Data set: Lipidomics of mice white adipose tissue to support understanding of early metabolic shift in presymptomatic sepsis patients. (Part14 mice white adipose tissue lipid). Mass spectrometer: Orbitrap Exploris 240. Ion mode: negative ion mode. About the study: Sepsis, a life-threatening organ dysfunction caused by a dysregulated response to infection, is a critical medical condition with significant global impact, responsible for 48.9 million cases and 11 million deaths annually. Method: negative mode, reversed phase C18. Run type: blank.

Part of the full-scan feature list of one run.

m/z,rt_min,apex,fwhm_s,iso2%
734.828,21.05,2.1e5,6,-
598.854,21.05,1.9e5,7,-
332.922,21.05,1.8e5,5,-
712.837,21.05,1.6e5,13,-
560.886,21.05,1.5e5,12,-
696.860,21.05,1.5e5,7,-
530.867,21.05,1.5e5,8,-
526.867,21.05,1.3e5,4,-
824.807,21.05,1.1e5,5,-
984.788,21.05,1.1e5,5,-
916.799,21.05,1.1e5,7,-
848.812,21.05,1.1e5,9,-
746.799,21.05,1.0e5,6,-
832.835,21.05,1.0e5,7,-
688.833,21.05,9.3e4,7,-
390.892,21.05,9.1e4,7,-
1002.769,21.05,8.9e4,7,-
462.879,21.05,8.6e4,8,-
954.767,21.05,8.4e4,4,-
844.802,21.05,8.3e4,7,-
552.858,21.05,7.5e4,7,-
264.934,21.05,7.5e4,7,-
792.794,21.05,7.4e4,11,-
864.787,21.05,7.2e4,9,-
932.775,21.05,7.1e4,5,-
1064.743,21.05,6.5e4,8,-
682.816,21.05,5.9e4,4,-
944.746,21.05,5.8e4,5,-
894.802,21.05,5.7e4,5,-
666.841,21.06,1.8e5,7,-
254.917,21.06,1.5e5,9,-
394.891,21.06,1.1e5,12,-
796.800,21.06,9.1e4,9,-
499.918,21.06,7.1e4,7,-
962.793,21.06,6.3e4,5,-
628.873,21.07,1.8e5,8,-
322.904,21.07,1.1e5,8,-
458.879,21.07,9.9e4,6,-
860.783,21.07,9.2e4,7,-
826.813,21.07,7.4e4,4,-
770.800,21.07,6.3e4,5,-
780.824,21.08,1.5e5,9,-
764.848,21.08,1.2e5,7,-
640.841,21.08,9.2e4,8,-
588.836,21.08,8.2e4,8,-
974.761,21.08,7.0e4,4,-
876.758,21.08,6.2e4,4,-
492.898,21.09,1.6e5,14,-
656.823,21.09,8.9e4,9,-
724.808,21.09,7.2e4,8,-
728.813,21.10,7.1e4,13,-
452.862,21.10,5.8e4,9,-
854.769,21.10,5.7e4,9,-
272.959,21.11,1.3e5,20,-
420.841,21.12,2.0e5,13,-
410.812,21.12,1.1e5,9,-
660.824,21.14,7.4e4,11,-
384.875,21.14,6.7e4,12,-
650.807,21.14,6.4e4,10,-
576.863,21.15,2.2e5,15,-
774.807,21.15,7.1e4,13,-
644.850,21.16,1.8e5,13,-
316.887,21.16,7.5e4,19,-
424.911,21.17,1.5e5,18,-
520.850,21.17,6.2e4,9,-
718.793,21.17,5.9e4,9,-
356.923,21.18,1.1e5,19,-
690.844,21.18,6.7e4,12,-
508.876,21.19,2.6e5,19,-
554.869,21.19,1.1e5,23,-
622.856,21.19,8.5e4,15,-
592.837,21.19,8.1e4,13,-
582.820,21.19,6.9e4,11,-
252.927,21.22,8.7e4,15,-
514.833,21.22,7.2e4,18,-
524.850,21.22,6.3e4,25,-
352.853,21.25,1.8e5,3,-
618.786,21.25,1.0e5,11,-
225.799,21.25,1.0e5,6,-
238.875,21.25,6.1e4,5,-
289.938,21.26,8.6e4,31,-
638.833,21.27,1.9e5,25,-
706.820,21.28,1.2e5,15,-
712.777,21.28,6.1e4,16,-
486.881,21.29,9.8e4,33,-
290.934,21.29,8.7e4,38,-
644.790,21.29,7.4e4,18,-
249.978,21.30,1.1e6,3,-
352.853,21.30,2.3e5,3,-
205.988,21.30,2.1e5,3,-
247.983,21.30,6.8e4,3,-
249.978,21.39,1.8e6,3,-
235.926,21.39,1.4e6,3,-
239.949,21.39,1.2e6,3,32
225.897,21.39,1.0e6,3,-
352.853,21.39,5.8e5,2,-
205.988,21.39,3.7e5,3,-
227.894,21.39,3.6e5,3,-
252.916,21.39,1.7e5,5,-
307.936,21.39,1.7e5,3,-
482.811,21.39,1.6e5,3,-
219.863,21.39,1.4e5,3,-
293.885,21.39,1.3e5,3,-
262.858,21.39,1.2e5,3,-
361.889,21.39,1.1e5,3,-
303.913,21.39,1.1e5,3,-
242.887,21.39,1.0e5,4,-
247.983,21.39,9.9e4,4,-
204.980,21.39,9.2e4,4,-
323.997,21.39,8.0e4,4,-
342.825,21.39,7.7e4,4,-
550.799,21.39,7.3e4,7,-
233.931,21.39,6.9e4,3,-
204.940,21.39,6.1e4,3,-
390.871,21.39,5.8e4,3,-
231.932,21.40,2.1e5,3,-
304.870,21.40,8.7e4,5,-
322.887,21.40,8.3e4,10,-
616.839,21.42,9.0e4,11,-
